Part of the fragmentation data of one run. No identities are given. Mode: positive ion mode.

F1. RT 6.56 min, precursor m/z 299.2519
TOP (over 50%) at m/z 97.1017	121.1013	125.1338	149.1325	158.0672	198.1557	253.2286	263.2392.
HIGH (20 to 50%) at m/z 172.1413	179.1927	182.1574	252.0424	257.1513	261.2280.

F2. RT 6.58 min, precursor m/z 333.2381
TOP (over 50%) at m/z 333.2377.
MID (5 to 20%) at m/z 91.0540	164.9278	179.1850	218.0350	229.2139	258.1911	269.1290	292.8526	331.1790	331.3168.

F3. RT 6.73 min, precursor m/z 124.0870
TOP (over 50%) at m/z 124.0872.
MID (5 to 20%) at m/z 123.0797	123.0954	124.0368	124.0661.

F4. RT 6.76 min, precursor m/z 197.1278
TOP (over 50%) at m/z 197.1254.
MID (5 to 20%) at m/z 84.0784	169.1269	169.1426	174.9713	181.0766.

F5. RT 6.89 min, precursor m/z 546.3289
TOP (over 50%) at m/z 263.0457	375.1674	487.3011.
HIGH (20 to 50%) at m/z 319.1051	320.1134	431.2325	488.2910.
MID (5 to 20%) at m/z 269.2141	299.1406	332.1425	431.1870	432.2372	489.2987	490.8227.

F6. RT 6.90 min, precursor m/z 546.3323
TOP (over 50%) at m/z 319.1135	487.2902.
HIGH (20 to 50%) at m/z 263.0459	375.1814	431.2255	488.2900.
MID (5 to 20%) at m/z 224.0462	319.0854	320.1115	359.0717	376.1784	432.2399	487.1442	487.2383.

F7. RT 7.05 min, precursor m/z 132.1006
TOP (over 50%) at m/z 132.0997.
HIGH (20 to 50%) at m/z 86.0980.
MID (5 to 20%) at m/z 86.0826	91.9013	121.9616.

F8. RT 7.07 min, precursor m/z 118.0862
TOP (over 50%) at m/z 118.0859.
MID (5 to 20%) at m/z 94.9364.

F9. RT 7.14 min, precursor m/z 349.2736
TOP (over 50%) at m/z 349.2712.
MID (5 to 20%) at m/z 138.8804	138.9086	313.2329	313.2663	314.2828	347.2958.

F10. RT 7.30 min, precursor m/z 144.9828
TOP (over 50%) at m/z 121.9635	144.9856.

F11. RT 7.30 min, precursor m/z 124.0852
TOP (over 50%) at m/z 124.0867.
HIGH (20 to 50%) at m/z 124.0527.
MID (5 to 20%) at m/z 123.0899	123.9556.

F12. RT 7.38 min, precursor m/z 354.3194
TOP (over 50%) at m/z 354.3192.
HIGH (20 to 50%) at m/z 249.2095	331.3053	332.3017.
MID (5 to 20%) at m/z 85.0471	129.1340	147.1258	177.0196	180.1412	212.1705	229.1979	241.2409	332.2754	336.3210.

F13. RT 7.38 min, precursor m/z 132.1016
TOP (over 50%) at m/z 132.1026.
HIGH (20 to 50%) at m/z 86.0993.

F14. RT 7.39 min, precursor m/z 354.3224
TOP (over 50%) at m/z 336.3213	354.3203.
HIGH (20 to 50%) at m/z 111.0766	142.9497	147.0970	184.1667	319.2992	331.2706	337.3201.
MID (5 to 20%) at m/z 111.1224	195.0969	207.0628	280.2498	331.3076.

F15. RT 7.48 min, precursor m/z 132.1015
TOP (over 50%) at m/z 132.1021.
HIGH (20 to 50%) at m/z 86.0973.

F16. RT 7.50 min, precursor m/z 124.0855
TOP (over 50%) at m/z 124.0887.
MID (5 to 20%) at m/z 123.9608.

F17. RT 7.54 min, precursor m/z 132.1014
TOP (over 50%) at m/z 132.1008.
MID (5 to 20%) at m/z 86.0858.

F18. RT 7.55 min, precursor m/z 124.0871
TOP (over 50%) at m/z 124.0892.
MID (5 to 20%) at m/z 123.0869	124.0284.

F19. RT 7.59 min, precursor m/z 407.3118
TOP (over 50%) at m/z 407.3075.
HIGH (20 to 50%) at m/z 351.1797.
MID (5 to 20%) at m/z 251.2363	277.1420	288.8596	297.0874	389.1839	405.1681	405.2679	405.3381.

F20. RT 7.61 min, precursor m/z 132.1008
TOP (over 50%) at m/z 86.0970.
HIGH (20 to 50%) at m/z 121.9359.
MID (5 to 20%) at m/z 121.9701.

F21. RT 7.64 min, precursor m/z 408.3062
TOP (over 50%) at m/z 236.1631	237.1641	250.1819.
HIGH (20 to 50%) at m/z 163.0929	164.1150	192.0957	198.8709	236.1291	249.1521	266.1741	349.2570	362.2955.
MID (5 to 20%) at m/z 195.0746	388.1473.

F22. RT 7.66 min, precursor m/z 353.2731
TOP (over 50%) at m/z 353.2680.
HIGH (20 to 50%) at m/z 331.2982.
MID (5 to 20%) at m/z 99.0573	117.0732	139.1396	142.9338	265.2336	293.2083	295.2495	309.0956	313.2903	317.1566	349.3119	351.2522.

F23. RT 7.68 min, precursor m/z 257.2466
TOP (over 50%) at m/z 257.2435.
MID (5 to 20%) at m/z 97.1016	103.0754	121.1036	125.0937	125.1276	135.1156	142.8952	198.8686	215.1834	222.8944	229.0594.
LOW (up to 5%) at m/z 98.9706.

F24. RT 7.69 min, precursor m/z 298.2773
TOP (over 50%) at m/z 257.2499.
HIGH (20 to 50%) at m/z 95.0847	103.0704	239.0931	239.2355	240.2392	240.8568	247.2385	258.2562	275.2609.
MID (5 to 20%) at m/z 213.1783	253.1531	260.8060	279.2332.

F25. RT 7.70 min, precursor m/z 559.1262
TOP (over 50%) at m/z 559.1243.
HIGH (20 to 50%) at m/z 301.0690.
MID (5 to 20%) at m/z 192.0215	225.0578	241.0758	289.2520	298.0732	311.1849	316.9191	359.0352	372.1115	373.0870	420.8827	503.3889.

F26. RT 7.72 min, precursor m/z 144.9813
TOP (over 50%) at m/z 121.9634	144.9850.
HIGH (20 to 50%) at m/z 131.9629.
MID (5 to 20%) at m/z 122.9618	134.9637.

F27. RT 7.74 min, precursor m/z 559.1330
TOP (over 50%) at m/z 559.1395.
HIGH (20 to 50%) at m/z 171.0808	223.0646	224.0581	254.8193	373.1066	381.1336.
MID (5 to 20%) at m/z 196.8622	198.8636	265.0201	337.3092	358.0587	374.0905	557.3730.

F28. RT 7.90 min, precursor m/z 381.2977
TOP (over 50%) at m/z 109.1035	163.0738	379.2918.
MID (5 to 20%) at m/z 255.0933.

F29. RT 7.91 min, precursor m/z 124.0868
TOP (over 50%) at m/z 124.0883.
HIGH (20 to 50%) at m/z 123.0863.
MID (5 to 20%) at m/z 123.9664	124.0355	124.0670.

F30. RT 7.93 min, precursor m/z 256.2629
TOP (over 50%) at m/z 256.2597.
MID (5 to 20%) at m/z 81.0712	138.0949	171.9820	221.1902.
LOW (up to 5%) at m/z 108.1386.

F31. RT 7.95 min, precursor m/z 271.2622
TOP (over 50%) at m/z 89.0394	98.0977	103.0763	125.0922	139.1024	157.1217	158.9126	159.1377	170.1365	172.1674	191.1507	209.1966	211.1360	230.1044.

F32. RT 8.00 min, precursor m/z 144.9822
TOP (over 50%) at m/z 121.9656	144.9809.
MID (5 to 20%) at m/z 121.9443	122.0121	131.9616.

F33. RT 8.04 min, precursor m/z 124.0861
TOP (over 50%) at m/z 124.0864.
LOW (up to 5%) at m/z 76.8773.

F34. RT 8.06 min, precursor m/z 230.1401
TOP (over 50%) at m/z 230.1393.
MID (5 to 20%) at m/z 134.0084.

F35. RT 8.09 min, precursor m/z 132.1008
TOP (over 50%) at m/z 86.0967	132.0989.
MID (5 to 20%) at m/z 94.9408	121.9529	121.9689.

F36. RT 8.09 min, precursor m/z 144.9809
TOP (over 50%) at m/z 144.9790.
HIGH (20 to 50%) at m/z 121.9661.
MID (5 to 20%) at m/z 103.9565	121.9410	123.9659	131.9592.

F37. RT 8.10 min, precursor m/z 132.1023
TOP (over 50%) at m/z 132.0992.
HIGH (20 to 50%) at m/z 86.0962.
MID (5 to 20%) at m/z 86.0749	121.9694.

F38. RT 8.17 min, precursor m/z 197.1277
TOP (over 50%) at m/z 197.1275.
MID (5 to 20%) at m/z 80.9336.

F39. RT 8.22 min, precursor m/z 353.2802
TOP (over 50%) at m/z 97.0484	99.0618	127.0934	331.2950	335.1589.
HIGH (20 to 50%) at m/z 230.1407	332.3095	336.9760.
MID (5 to 20%) at m/z 351.1579.

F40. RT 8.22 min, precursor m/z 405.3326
TOP (over 50%) at m/z 405.3268.
MID (5 to 20%) at m/z 213.1892	377.3159	403.1512.
LOW (up to 5%) at m/z 275.1245	385.3310.

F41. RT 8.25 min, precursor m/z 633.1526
TOP (over 50%) at m/z 633.1486.
MID (5 to 20%) at m/z 226.0535	236.0833	286.0140	355.0467	355.0710	362.0280	371.0551	371.1103	373.0977	374.1023	447.1183	631.4938	631.5543.

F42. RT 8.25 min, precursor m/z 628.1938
TOP (over 50%) at m/z 223.0578	299.0621	355.0681	371.0973	373.0882.
HIGH (20 to 50%) at m/z 225.0367	266.9939	281.0518	285.0014	341.0020	359.0185	422.0253	446.0952.
MID (5 to 20%) at m/z 226.0435.

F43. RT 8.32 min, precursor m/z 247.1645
TOP (over 50%) at m/z 124.0852	247.1614.
MID (5 to 20%) at m/z 80.9472	94.1028.

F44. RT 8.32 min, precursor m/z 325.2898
TOP (over 50%) at m/z 325.2931.
HIGH (20 to 50%) at m/z 90.9799	285.2768.
MID (5 to 20%) at m/z 111.1139	123.0894	182.8883	237.1845	262.8710	268.2638	286.2723	303.2919	304.2910	310.1917	314.2832.

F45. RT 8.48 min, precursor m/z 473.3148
TOP (over 50%) at m/z 305.1304	361.1951.
HIGH (20 to 50%) at m/z 249.0655	362.2056	418.2737	471.2837.
MID (5 to 20%) at m/z 212.0863	213.1397	219.0878	263.7955	269.1067	295.9271	417.2622	436.4249.

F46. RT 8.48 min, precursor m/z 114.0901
TOP (over 50%) at m/z 114.0910.
MID (5 to 20%) at m/z 113.1161	114.0528.
LOW (up to 5%) at m/z 114.2429.

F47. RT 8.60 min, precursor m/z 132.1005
TOP (over 50%) at m/z 132.0995.
HIGH (20 to 50%) at m/z 86.0971.
MID (5 to 20%) at m/z 86.0767	87.1024	121.9663.

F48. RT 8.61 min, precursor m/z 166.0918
TOP (over 50%) at m/z 124.0856.
MID (5 to 20%) at m/z 125.8982.

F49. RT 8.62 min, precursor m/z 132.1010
TOP (over 50%) at m/z 132.0993.
HIGH (20 to 50%) at m/z 86.0954	121.9661.
MID (5 to 20%) at m/z 87.0993.

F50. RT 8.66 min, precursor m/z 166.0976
TOP (over 50%) at m/z 166.0967.
HIGH (20 to 50%) at m/z 124.0785.

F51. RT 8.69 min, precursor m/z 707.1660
TOP (over 50%) at m/z 707.1645.
MID (5 to 20%) at m/z 223.0539	284.8096	286.0028	329.8195	357.0625	358.0720	371.0984	372.0984	373.0970	374.0941	431.0798	446.1134	447.1192.

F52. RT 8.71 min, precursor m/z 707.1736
TOP (over 50%) at m/z 707.1700.
MID (5 to 20%) at m/z 251.1958	261.1259	269.1930	299.0703	300.0685	301.0645	352.8900	371.0827	373.0961	374.0856	429.0815	447.1091	705.4362.

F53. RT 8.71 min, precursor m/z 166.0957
TOP (over 50%) at m/z 166.0931.
HIGH (20 to 50%) at m/z 120.0807.
MID (5 to 20%) at m/z 103.0554	124.0909	125.0840.

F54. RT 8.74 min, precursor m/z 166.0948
TOP (over 50%) at m/z 166.0915.
HIGH (20 to 50%) at m/z 120.0782.
MID (5 to 20%) at m/z 80.9421	109.1019.

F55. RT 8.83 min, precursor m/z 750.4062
TOP (over 50%) at m/z 709.3860	710.3843	711.3801.
HIGH (20 to 50%) at m/z 693.3394	712.3789.
MID (5 to 20%) at m/z 240.8835	249.0679	331.1450	410.7907	471.1527	631.3911	695.3362	709.1945	710.2872.

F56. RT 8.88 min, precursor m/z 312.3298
TOP (over 50%) at m/z 312.3263.
MID (5 to 20%) at m/z 127.0241	166.0857	195.1433	220.0830	237.0983	275.1213	292.3015.

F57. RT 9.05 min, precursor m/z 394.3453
TOP (over 50%) at m/z 394.3449.
HIGH (20 to 50%) at m/z 275.0694.
MID (5 to 20%) at m/z 211.1408	250.9818	282.2235	309.8634	322.2383.

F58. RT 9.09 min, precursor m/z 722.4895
TOP (over 50%) at m/z 663.4499.
HIGH (20 to 50%) at m/z 327.0815	383.1407	439.2032	495.2664	551.3208	607.3847	664.4526	685.4435.
MID (5 to 20%) at m/z 328.0789	439.1636	608.3888	663.3195	664.3739.

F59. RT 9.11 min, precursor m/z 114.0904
TOP (over 50%) at m/z 114.0911.
MID (5 to 20%) at m/z 114.0095.
LOW (up to 5%) at m/z 114.1634.

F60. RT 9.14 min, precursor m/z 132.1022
TOP (over 50%) at m/z 132.1026.
MID (5 to 20%) at m/z 86.0920.

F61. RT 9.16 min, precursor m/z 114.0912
TOP (over 50%) at m/z 114.0900.
HIGH (20 to 50%) at m/z 113.1105.

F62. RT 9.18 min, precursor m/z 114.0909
TOP (over 50%) at m/z 114.0899.
MID (5 to 20%) at m/z 98.0184.

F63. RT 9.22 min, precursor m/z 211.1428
TOP (over 50%) at m/z 211.1407.
MID (5 to 20%) at m/z 80.9486	98.0585	109.0432	153.0308	195.1273.
LOW (up to 5%) at m/z 167.0988.

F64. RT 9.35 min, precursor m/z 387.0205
TOP (over 50%) at m/z 116.0780	164.1540	191.8952	219.0592	219.1064	221.1149	222.0711	295.1740	309.0738	328.0844	339.3181	385.1380	385.2241	387.0151.

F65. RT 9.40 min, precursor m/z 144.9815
TOP (over 50%) at m/z 121.9652	144.9781.
MID (5 to 20%) at m/z 121.8418	131.9593.

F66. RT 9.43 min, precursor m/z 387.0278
TOP (over 50%) at m/z 177.1291	183.0879	190.8929	201.1446	217.0989	320.9377	341.1862	363.0627	385.1839	385.2438	385.3061.
HIGH (20 to 50%) at m/z 252.9809	362.8507	385.1617.

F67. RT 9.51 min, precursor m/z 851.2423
TOP (over 50%) at m/z 355.0661	371.0976	445.1173.
HIGH (20 to 50%) at m/z 223.0600	285.0108	299.0640	300.0628	356.0690	359.0224	372.1042	373.0841	429.0856	446.1192	807.9981.

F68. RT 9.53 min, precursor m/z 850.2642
TOP (over 50%) at m/z 355.0668	371.1037.
HIGH (20 to 50%) at m/z 223.0536	225.0258	266.9970	299.0638	359.0263	372.0894	429.0833	445.1199	446.1245	675.9974	807.9655	808.0178.

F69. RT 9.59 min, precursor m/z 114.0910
TOP (over 50%) at m/z 114.0871.
MID (5 to 20%) at m/z 114.0297.
LOW (up to 5%) at m/z 114.2123.

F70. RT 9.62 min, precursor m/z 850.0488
TOP (over 50%) at m/z 807.9996.
HIGH (20 to 50%) at m/z 117.0862	355.0712	401.1572	432.2072	850.0569.
MID (5 to 20%) at m/z 296.9870	359.0317	359.9923	371.0735	371.1013	373.0943	404.9390	808.9774.

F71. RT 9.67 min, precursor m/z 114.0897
TOP (over 50%) at m/z 114.0923.
MID (5 to 20%) at m/z 114.0520.

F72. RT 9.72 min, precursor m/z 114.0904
TOP (over 50%) at m/z 114.0898.
MID (5 to 20%) at m/z 113.0682.

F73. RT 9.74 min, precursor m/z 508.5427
TOP (over 50%) at m/z 508.5477.
MID (5 to 20%) at m/z 121.0624	233.0941	253.2400	256.2581	270.2764	277.1166	282.2821	284.2892	299.2926	307.1102.
LOW (up to 5%) at m/z 272.2664	422.3513	506.5421.

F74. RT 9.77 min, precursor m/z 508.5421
TOP (over 50%) at m/z 508.5438.
MID (5 to 20%) at m/z 82.9911	116.0501	181.0869	271.1607	279.9816	282.2842	335.8226	339.1448	353.1814.
LOW (up to 5%) at m/z 299.3144	300.3184	354.3889	429.2244.

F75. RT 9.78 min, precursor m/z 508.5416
TOP (over 50%) at m/z 508.5433.
MID (5 to 20%) at m/z 254.2465	255.2506	256.2581	284.2851	310.3099.
LOW (up to 5%) at m/z 213.1643	226.2180	283.2724	299.3070	311.1633	341.3767	404.2253	421.2010.

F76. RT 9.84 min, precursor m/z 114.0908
TOP (over 50%) at m/z 114.0928.
MID (5 to 20%) at m/z 114.0226	114.0400	114.2240.

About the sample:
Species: Staphylococcus epidermidis
Acquired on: maXis
Study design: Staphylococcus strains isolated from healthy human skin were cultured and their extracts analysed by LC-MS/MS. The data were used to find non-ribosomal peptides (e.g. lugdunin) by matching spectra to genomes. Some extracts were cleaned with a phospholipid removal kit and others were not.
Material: bacterial culture supernatant extract
Medium: Tryptic Soy Broth
Setting: healthy human skin isolate
Extract: methanol
Dataset: Staphylococcus healthy skin isolates
